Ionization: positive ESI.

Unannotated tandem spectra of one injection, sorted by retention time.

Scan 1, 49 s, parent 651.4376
70.0655	8
129.1019	6
136.0622	6
152.0570	28
160.8045	5
188.0715	7
217.0658	8
261.0546	100
262.0585	9
279.0656	44
316.0617	10
402.1125	10
447.1350	68
448.1399	12

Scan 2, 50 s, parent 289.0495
56.9653	5
70.0655	3
84.9598	4
86.0967	4
105.0699	3
120.0812	2
143.1183	3
174.0227	6
192.0333	12
206.0491	3
215.0493	7
217.0653	20
233.0599	4
235.0758	9
243.0437	6
261.0547	100
262.0587	5
279.0651	39

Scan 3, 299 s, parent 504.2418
174.1286	7
389.1579	6
405.1489	3
407.1659	27
408.1742	3
409.1827	100
410.1852	15
425.1791	3
427.1935	69
428.1979	9
445.2045	41
446.2073	4
463.2141	58
464.2152	7
481.2257	9

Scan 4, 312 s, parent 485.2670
60.0813	3
85.0286	3
103.0391	3
113.0961	2
145.1015	3
159.1167	3
162.1127	100
163.1158	3
213.1639	3
324.1626	3
367.3004	3
413.3051	34
414.3091	18
426.1953	6
431.3147	12
432.3190	6

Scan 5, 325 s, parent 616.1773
57.0504	1
59.0497	5
59.9939	1
86.0969	1
113.8657	1
175.1481	1
274.2001	1
498.1496	10
557.1644	52
558.1672	8
616.1771	100

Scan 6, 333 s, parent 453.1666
82.9979	3
104.1070	11
140.0681	4
141.0883	3
271.1291	3
365.8069	4
453.1683	100

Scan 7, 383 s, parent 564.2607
95.9383	2
172.9527	11
210.9682	12
228.9792	10
457.2041	6
475.2137	100
476.2186	11
518.2581	8

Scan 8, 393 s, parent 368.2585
67.0547	2
90.9769	8
148.9883	2
205.0280	2
243.2335	2
311.0031	2
341.3170	2
362.9198	2
368.2598	100

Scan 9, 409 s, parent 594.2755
62.9823	5
69.9887	2
83.0769	2
124.9381	10
137.1788	2
156.0706	2
166.8804	2
167.9799	41
185.9903	3
311.7989	3
465.2354	100
466.2374	12
526.2881	74
527.2924	10
572.9560	3

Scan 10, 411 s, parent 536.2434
78.0327	4
97.0365	5
104.1072	11
184.0735	10
195.9460	11
213.1839	5
213.9564	100
224.9054	5
226.9407	10
251.9721	7
269.9822	44
361.1701	5
469.7467	5
512.4243	5
536.2468	6

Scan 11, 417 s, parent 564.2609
104.1071	48
154.9418	8
159.8786	4
172.9520	31
190.9625	6
192.9571	7
196.9715	4
210.9679	22
228.9781	32
280.2940	5
359.9690	5
421.2042	6
459.2209	7
477.2296	100
495.2374	9
534.2548	33

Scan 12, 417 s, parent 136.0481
64.9512	9
71.0295	23
72.0283	11
88.9225	11
126.9552	15
136.0486	100

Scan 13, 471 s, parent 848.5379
59.9189	6
86.0966	65
146.9819	100
184.0733	43
198.1833	7
575.5136	10
597.4860	12
731.4278	8
780.5444	9

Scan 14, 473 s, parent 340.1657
132.9956	16
159.0116	16
171.0116	19
172.9905	19
173.0278	13
176.9853	40
183.0474	8
185.0267	16
187.0060	25
191.0011	100
192.0034	16
201.0212	14
205.0170	31
213.0218	7
227.0380	35
241.0539	17
337.1493	15
340.1631	24

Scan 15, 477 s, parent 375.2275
90.9767	100
92.8750	7
139.9227	6
158.9633	10
194.8748	6
233.7586	6
333.1509	9
334.1685	26
335.1668	69
375.2269	70

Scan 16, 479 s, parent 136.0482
71.0294	18
72.0281	17
91.0542	14
109.0760	25
126.9734	15
136.0484	100

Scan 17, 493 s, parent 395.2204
116.9721	34
131.0004	18
145.0159	16
158.9952	25
173.0108	52
174.9901	68
177.0056	37
185.0105	24
187.0258	21
189.0055	69
191.0215	20
199.0266	20
203.0215	29
209.0830	17
313.1668	27
331.1777	100
349.1889	83
367.1989	22

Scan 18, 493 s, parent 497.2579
50.9839	2
53.0382	2
62.9620	2
62.9822	17
104.1069	4
124.9375	11
156.9640	38
184.0740	11
212.9891	5
316.6606	3
334.2451	3
415.3285	3
465.2359	52
466.2375	4
497.2645	100

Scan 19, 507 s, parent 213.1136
88.0759	16
208.7590	3
213.1136	100

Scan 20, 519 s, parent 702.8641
52.9340	2
86.0965	6
90.9766	23
100.0418	3
125.0004	5
158.9642	32
184.0474	3
184.0736	100
210.7700	3
226.9518	46
362.9291	4
403.6555	3
690.6931	3

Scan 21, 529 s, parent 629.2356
73.0472	4
91.0574	18
111.1232	2
167.0561	3
187.0188	2
203.2510	3
223.0650	4
285.0091	11
299.0613	5
331.1029	100
332.1053	5
336.0493	2
343.1035	38
355.0707	13
356.0699	6
359.0299	3

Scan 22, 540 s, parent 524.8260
54.9371	3
66.0780	3
184.8892	100
189.2144	4
192.1305	3
252.8764	74
320.8641	36
388.8540	4
480.9025	3

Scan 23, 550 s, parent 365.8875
50.9971	4
54.9517	5
62.9823	25
90.9767	31
129.9875	100
184.8891	46
